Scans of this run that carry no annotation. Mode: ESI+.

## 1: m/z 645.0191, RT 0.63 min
moz=223.0683; I=15
moz=322.9190; I=8
moz=328.0435; I=16
moz=329.0224; I=7
moz=360.9970; I=8
moz=365.9041; I=8
moz=398.7968; I=8
moz=423.1553; I=11
moz=437.0684; I=7
moz=525.1082; I=7
moz=562.9872; I=7
moz=571.4891; I=12
moz=582.7850; I=11
moz=597.0927; I=7
moz=641.0802; I=10
moz=643.2415; I=100
moz=645.0280; I=21

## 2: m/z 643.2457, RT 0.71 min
moz=145.0075; I=8
moz=173.0199; I=9
moz=210.0628; I=9
moz=280.8782; I=9
moz=321.1216; I=8
moz=330.1033; I=12
moz=352.9641; I=9
moz=359.2451; I=13
moz=370.0721; I=12
moz=400.0729; I=12
moz=405.1494; I=11
moz=412.2043; I=9
moz=421.1525; I=8
moz=423.1488; I=12
moz=442.9859; I=13
moz=470.0438; I=16
moz=601.9942; I=11
moz=643.2399; I=100

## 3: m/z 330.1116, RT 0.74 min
moz=97.0288; I=62
moz=108.0016; I=60
moz=118.0923; I=69
moz=129.0344; I=88
moz=145.0537; I=66
moz=148.0383; I=62
moz=170.0354; I=69
moz=176.2237; I=71
moz=211.0525; I=62
moz=229.1164; I=59
moz=232.0685; I=76
moz=249.0858; I=100
moz=264.1276; I=66
moz=268.0985; I=59
moz=296.0847; I=57
moz=300.0872; I=57
moz=312.0910; I=55
moz=321.1008; I=93

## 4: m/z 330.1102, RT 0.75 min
moz=85.0306; I=9
moz=112.9890; I=8
moz=139.0372; I=11
moz=145.0340; I=7
moz=148.0804; I=9
moz=169.0440; I=10
moz=195.1362; I=8
moz=216.9852; I=8
moz=227.0199; I=8
moz=229.1392; I=7
moz=240.0688; I=11
moz=247.0519; I=7
moz=249.0802; I=9
moz=291.0938; I=12
moz=310.1325; I=13
moz=311.1522; I=7
moz=321.1037; I=16
moz=330.1070; I=100

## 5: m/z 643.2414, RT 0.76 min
moz=258.0893; I=10
moz=259.0500; I=5
moz=275.1139; I=5
moz=312.1042; I=9
moz=330.1064; I=5
moz=370.0504; I=5
moz=402.0955; I=5
moz=492.0871; I=5
moz=493.5215; I=6
moz=529.2510; I=5
moz=554.8575; I=6
moz=583.2267; I=7
moz=584.2249; I=7
moz=599.7708; I=5
moz=612.8124; I=5
moz=640.7220; I=5
moz=641.0001; I=10
moz=643.2401; I=100

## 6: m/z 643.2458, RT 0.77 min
moz=199.0349; I=8
moz=270.0868; I=8
moz=271.9380; I=6
moz=312.0141; I=7
moz=321.7924; I=7
moz=330.1068; I=16
moz=344.0290; I=6
moz=346.9451; I=6
moz=349.0508; I=10
moz=452.1385; I=6
moz=518.9333; I=7
moz=520.0088; I=8
moz=529.0797; I=9
moz=541.3384; I=8
moz=547.0298; I=8
moz=579.9590; I=9
moz=640.2387; I=10
moz=643.2402; I=100

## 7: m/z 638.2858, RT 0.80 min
moz=85.0266; I=12
moz=143.0709; I=100
moz=144.0750; I=15
moz=145.0446; I=9
moz=167.0761; I=10
moz=173.0784; I=7
moz=203.0961; I=7
moz=221.1014; I=52
moz=244.9290; I=10
moz=330.1095; I=9
moz=331.1037; I=9
moz=383.1578; I=9
moz=441.1948; I=7
moz=510.6968; I=9
moz=520.6265; I=7
moz=620.0482; I=9
moz=622.2123; I=7
moz=623.0577; I=7

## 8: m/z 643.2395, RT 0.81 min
moz=146.0528; I=7
moz=187.8380; I=8
moz=196.9346; I=8
moz=203.0525; I=8
moz=256.0557; I=6
moz=258.0364; I=8
moz=321.1050; I=6
moz=325.2660; I=7
moz=330.1098; I=22
moz=355.2475; I=8
moz=472.9163; I=8
moz=522.5351; I=8
moz=584.4084; I=7
moz=600.7515; I=6
moz=615.9471; I=6
moz=627.2480; I=6
moz=641.0069; I=8
moz=643.2426; I=100

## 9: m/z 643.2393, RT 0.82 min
moz=229.0341; I=5
moz=231.0883; I=6
moz=240.1399; I=7
moz=330.1106; I=25
moz=456.9098; I=5
moz=462.5334; I=5
moz=466.9008; I=8
moz=518.6794; I=6
moz=523.2101; I=6
moz=542.9211; I=5
moz=547.8224; I=5
moz=566.7255; I=6
moz=617.2812; I=8
moz=624.0691; I=7
moz=625.2527; I=8
moz=640.2188; I=5
moz=640.7043; I=7
moz=643.2413; I=100

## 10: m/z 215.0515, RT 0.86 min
moz=157.9709; I=32
moz=162.0084; I=43
moz=164.0991; I=29
moz=170.9524; I=35
moz=173.0522; I=27
moz=178.0835; I=33
moz=186.9273; I=46
moz=190.9605; I=44
moz=197.0684; I=29
moz=197.1265; I=52
moz=204.0371; I=56
moz=211.0090; I=25
moz=215.0488; I=100

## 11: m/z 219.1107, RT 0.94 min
moz=87.0848; I=13
moz=90.0554; I=7
moz=111.0690; I=10
moz=117.0710; I=11
moz=148.0144; I=9
moz=156.9761; I=11
moz=162.9030; I=9
moz=177.0218; I=11
moz=184.1018; I=12
moz=191.0615; I=8
moz=194.9451; I=7
moz=195.0532; I=15
moz=202.1072; I=11
moz=217.1052; I=100
moz=219.1109; I=84

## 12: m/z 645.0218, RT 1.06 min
moz=207.9627; I=32
moz=252.1227; I=40
moz=253.0700; I=40
moz=260.8123; I=32
moz=277.1252; I=42
moz=298.9389; I=36
moz=318.9821; I=30
moz=321.0570; I=49
moz=383.0035; I=57
moz=390.8940; I=47
moz=423.1449; I=42
moz=512.0731; I=60
moz=536.1687; I=57
moz=570.9011; I=30
moz=582.8723; I=62
moz=598.9409; I=40
moz=620.9489; I=45
moz=643.2506; I=100

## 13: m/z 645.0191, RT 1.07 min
moz=83.0243; I=31
moz=254.0813; I=33
moz=308.9775; I=35
moz=320.0859; I=31
moz=378.7741; I=24
moz=410.9346; I=24
moz=424.0204; I=31
moz=469.1371; I=22
moz=533.2402; I=21
moz=567.7728; I=34
moz=584.9836; I=28
moz=586.9777; I=38
moz=591.8999; I=31
moz=620.0180; I=22
moz=627.4150; I=23
moz=634.8576; I=46
moz=642.2625; I=27
moz=643.2299; I=100

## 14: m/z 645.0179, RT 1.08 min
moz=142.0607; I=30
moz=157.0838; I=27
moz=345.9937; I=25
moz=367.0207; I=21
moz=408.8918; I=30
moz=482.8635; I=23
moz=487.4573; I=30
moz=543.0485; I=28
moz=545.4419; I=28
moz=555.5763; I=38
moz=577.0907; I=35
moz=577.2095; I=24
moz=600.7234; I=30
moz=622.0320; I=26
moz=641.4902; I=23
moz=642.0067; I=26
moz=643.2402; I=100
moz=645.0231; I=81

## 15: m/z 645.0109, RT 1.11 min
moz=180.9343; I=100
moz=205.0250; I=100
moz=233.8944; I=78
moz=248.9188; I=52
moz=304.1148; I=60
moz=373.9566; I=75
moz=387.2419; I=60
moz=394.8372; I=82
moz=506.4966; I=60
moz=537.5414; I=80
moz=555.8397; I=63
moz=560.1750; I=50
moz=566.9893; I=80
moz=577.1534; I=55
moz=578.0403; I=87
moz=581.0180; I=57
moz=609.6931; I=60
moz=641.4985; I=70

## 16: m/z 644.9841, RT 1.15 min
moz=254.9680; I=25
moz=266.8463; I=38
moz=294.9431; I=34
moz=332.9543; I=39
moz=336.0839; I=45
moz=351.9712; I=37
moz=386.9166; I=46
moz=470.0713; I=28
moz=494.5208; I=32
moz=494.7387; I=32
moz=494.9468; I=27
moz=535.8463; I=25
moz=569.4561; I=25
moz=603.0746; I=32
moz=616.7258; I=30
moz=643.2335; I=100
moz=644.9822; I=31

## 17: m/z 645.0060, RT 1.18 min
moz=125.8632; I=21
moz=261.0128; I=16
moz=332.0710; I=21
moz=338.1273; I=13
moz=340.2267; I=19
moz=340.7477; I=13
moz=346.8294; I=14
moz=352.8461; I=15
moz=411.8848; I=17
moz=430.8798; I=15
moz=463.1320; I=13
moz=476.9961; I=16
moz=541.4861; I=20
moz=561.1607; I=15
moz=590.1446; I=21
moz=641.5005; I=14
moz=643.2316; I=47
moz=645.0146; I=100

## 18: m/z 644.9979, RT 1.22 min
moz=211.0194; I=76
moz=255.9666; I=61
moz=275.8804; I=45
moz=313.2152; I=100
moz=349.0252; I=49
moz=416.7948; I=47
moz=435.7566; I=41
moz=516.0104; I=53
moz=524.9676; I=45
moz=539.2146; I=43
moz=591.1455; I=67
moz=621.2463; I=71
moz=643.2290; I=45

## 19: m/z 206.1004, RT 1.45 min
moz=115.0504; I=4
moz=118.0661; I=8
moz=130.0668; I=5
moz=132.0833; I=9
moz=143.0722; I=13
moz=144.0828; I=12
moz=146.0622; I=31
moz=150.1372; I=4
moz=159.0657; I=4
moz=159.0959; I=10
moz=168.9927; I=4
moz=170.0572; I=11
moz=182.9513; I=4
moz=188.0414; I=7
moz=188.0725; I=100
moz=189.0734; I=7
moz=190.0770; I=4
moz=196.0222; I=5

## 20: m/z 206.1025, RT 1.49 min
moz=115.0560; I=4
moz=117.0627; I=3
moz=118.0650; I=13
moz=119.0696; I=4
moz=132.0818; I=4
moz=143.0491; I=4
moz=143.0737; I=2
moz=144.0824; I=8
moz=146.0611; I=38
moz=147.0658; I=6
moz=149.1257; I=2
moz=156.9747; I=2
moz=165.0049; I=3
moz=170.0603; I=10
moz=171.0786; I=2
moz=188.0726; I=100
moz=188.1193; I=2
moz=189.0797; I=11

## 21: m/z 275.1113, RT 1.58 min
moz=187.0618; I=4
moz=199.0720; I=4
moz=216.0333; I=3
moz=229.1079; I=4
moz=231.0900; I=4
moz=257.1515; I=11
moz=259.1122; I=8
moz=275.1122; I=100

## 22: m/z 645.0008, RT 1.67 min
moz=157.1035; I=65
moz=244.8851; I=54
moz=277.0201; I=46
moz=306.9044; I=48
moz=322.9886; I=48
moz=337.2023; I=46
moz=383.0322; I=59
moz=454.0755; I=61
moz=512.5599; I=46
moz=528.0685; I=48
moz=553.3138; I=57
moz=554.8231; I=57
moz=559.0403; I=67
moz=588.9551; I=100
moz=594.7750; I=54
moz=641.5019; I=98
moz=642.1578; I=63
moz=645.0099; I=85

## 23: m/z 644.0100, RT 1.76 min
moz=268.0031; I=4
moz=290.0077; I=3
moz=381.1216; I=4
moz=396.9774; I=3
moz=405.8674; I=6
moz=469.0094; I=6
moz=488.7406; I=4
moz=498.8384; I=5
moz=530.8103; I=3
moz=534.4962; I=5
moz=541.9705; I=3
moz=585.7816; I=3
moz=598.0850; I=4
moz=639.2797; I=3
moz=639.6598; I=3
moz=641.0004; I=11
moz=642.1358; I=4
moz=644.0081; I=100

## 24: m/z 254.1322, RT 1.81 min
moz=89.0610; I=33
moz=103.0407; I=30
moz=120.0731; I=3
moz=121.0870; I=23
moz=131.0716; I=6
moz=133.0868; I=67
moz=147.0651; I=4
moz=151.0977; I=6
moz=177.1125; I=4
moz=192.0901; I=4
moz=193.0351; I=4
moz=207.1215; I=23
moz=208.1304; I=5
moz=235.1193; I=4
moz=237.1326; I=3
moz=239.1503; I=100
moz=249.0287; I=4
moz=252.1362; I=4

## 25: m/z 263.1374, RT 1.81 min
moz=160.0815; I=2
moz=193.0487; I=2
moz=214.0738; I=2
moz=245.8947; I=2
moz=256.0831; I=2
moz=261.1306; I=100
moz=263.1381; I=25

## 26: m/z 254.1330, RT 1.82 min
moz=89.0602; I=33
moz=103.0401; I=28
moz=103.0682; I=2
moz=104.0407; I=2
moz=117.9987; I=2
moz=120.0729; I=2
moz=121.0876; I=13
moz=131.0716; I=11
moz=133.0872; I=45
moz=147.0675; I=10
moz=151.0987; I=10
moz=177.1101; I=8
moz=195.1234; I=4
moz=207.1246; I=19
moz=235.1209; I=7
moz=236.1242; I=2
moz=239.1500; I=100
moz=240.1488; I=3

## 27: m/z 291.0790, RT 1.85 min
moz=144.0691; I=7
moz=191.0459; I=8
moz=195.0548; I=15
moz=200.0770; I=6
moz=203.0445; I=7
moz=208.0601; I=12
moz=219.0201; I=8
moz=221.0698; I=12
moz=228.2017; I=7
moz=232.0883; I=7
moz=248.0327; I=10
moz=256.0805; I=10
moz=268.8837; I=7
moz=271.1129; I=8
moz=280.1088; I=9
moz=289.0240; I=8
moz=289.0893; I=100
moz=291.0807; I=75

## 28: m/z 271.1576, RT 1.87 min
moz=87.0439; I=3
moz=89.0627; I=8
moz=103.0408; I=20
moz=121.0891; I=10
moz=131.0053; I=2
moz=131.0718; I=8
moz=132.0767; I=2
moz=133.0868; I=20
moz=147.0631; I=2
moz=151.0931; I=2
moz=165.0627; I=2
moz=177.1149; I=4
moz=207.1248; I=25
moz=208.1373; I=5
moz=235.1166; I=15
moz=240.1535; I=3
moz=253.1294; I=100
moz=254.1395; I=5

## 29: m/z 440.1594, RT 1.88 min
moz=85.0301; I=8
moz=99.0754; I=12
moz=155.0668; I=8
moz=170.1082; I=10
moz=195.1358; I=8
moz=249.0790; I=8
moz=250.9434; I=8
moz=264.0717; I=10
moz=278.0662; I=9
moz=302.9984; I=9
moz=332.0130; I=8
moz=345.0088; I=8
moz=350.1295; I=8
moz=383.0242; I=12
moz=408.0697; I=8
moz=438.1505; I=8
moz=438.4938; I=9
moz=440.1544; I=100

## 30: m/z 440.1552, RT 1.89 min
moz=97.0323; I=10
moz=107.0479; I=9
moz=170.9976; I=9
moz=185.0819; I=8
moz=239.1551; I=15
moz=240.0776; I=16
moz=258.0844; I=11
moz=292.1727; I=12
moz=300.0986; I=11
moz=330.1105; I=16
moz=345.9929; I=10
moz=350.1236; I=8
moz=359.1312; I=9
moz=361.8480; I=10
moz=371.1820; I=9
moz=421.2065; I=10
moz=425.4141; I=9
moz=440.1565; I=100

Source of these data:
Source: Homo sapiens
Mass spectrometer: maXis
Study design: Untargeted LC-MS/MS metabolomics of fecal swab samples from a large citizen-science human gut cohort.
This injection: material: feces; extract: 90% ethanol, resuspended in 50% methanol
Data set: AmericanGut3K dataset
Accession: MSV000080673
